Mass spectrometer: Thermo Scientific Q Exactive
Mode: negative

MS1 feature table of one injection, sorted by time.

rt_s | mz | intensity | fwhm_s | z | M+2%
569 | 397.890 | 4.1e4 | 14 | - | -
569 | 179.976 | 4.0e4 | 10 | - | -
569 | 804.790 | 3.3e4 | 7 | - | -
569 | 423.161 | 3.1e4 | 5 | - | -
569 | 132.946 | 6.0e4 | 16 | - | -
570 | 198.983 | 7.3e4 | 23 | - | -
570 | 94.972 | 4.3e4 | 7 | - | -
570 | 840.859 | 3.3e4 | 6 | - | -
571 | 398.886 | 1.7e5 | 16 | - | -
571 | 425.081 | 1.2e5 | 11 | - | -
571 | 202.932 | 8.6e4 | 19 | - | -
571 | 139.980 | 6.8e4 | 20 | - | -
571 | 706.812 | 4.9e4 | 11 | - | -
571 | 458.853 | 4.9e4 | 21 | - | -
571 | 312.172 | 4.2e4 | 10 | - | -
571 | 330.879 | 3.9e4 | 10 | - | -
571 | 201.936 | 3.5e4 | 7 | - | -
571 | 293.928 | 3.4e4 | 6 | - | -
571 | 176.861 | 1.1e5 | 9 | - | -
571 | 195.951 | 1.0e5 | 11 | - | -
571 | 292.765 | 4.1e4 | 6 | - | -
572 | 195.034 | 2.8e5 | 9 | - | -
572 | 177.011 | 1.4e5 | 11 | - | -
572 | 512.822 | 1.3e5 | 14 | - | -
572 | 97.976 | 4.1e4 | 12 | - | -
572 | 289.115 | 3.9e4 | 10 | - | -
572 | 196.933 | 3.4e4 | 11 | - | -
573 | 608.836 | 9.9e4 | 19 | - | -
573 | 232.902 | 7.5e4 | 12 | - | -
573 | 122.061 | 3.3e4 | 3 | - | -
574 | 136.863 | 3.2e4 | 5 | - | -
575 | 94.981 | 3.0e5 | 5 | - | -
575 | 97.959 | 3.8e4 | 11 | - | -
575 | 156.999 | 7.4e4 | 88 | - | -
576 | 98.956 | 1.4e5 | 25 | - | -
576 | 136.863 | 3.2e4 | 4 | - | -
576 | 98.964 | 3.1e4 | 10 | - | -
578 | 630.818 | 4.2e4 | 11 | - | -
578 | 165.041 | 4.0e4 | 6 | - | -
578 | 305.069 | 3.2e4 | 15 | - | -
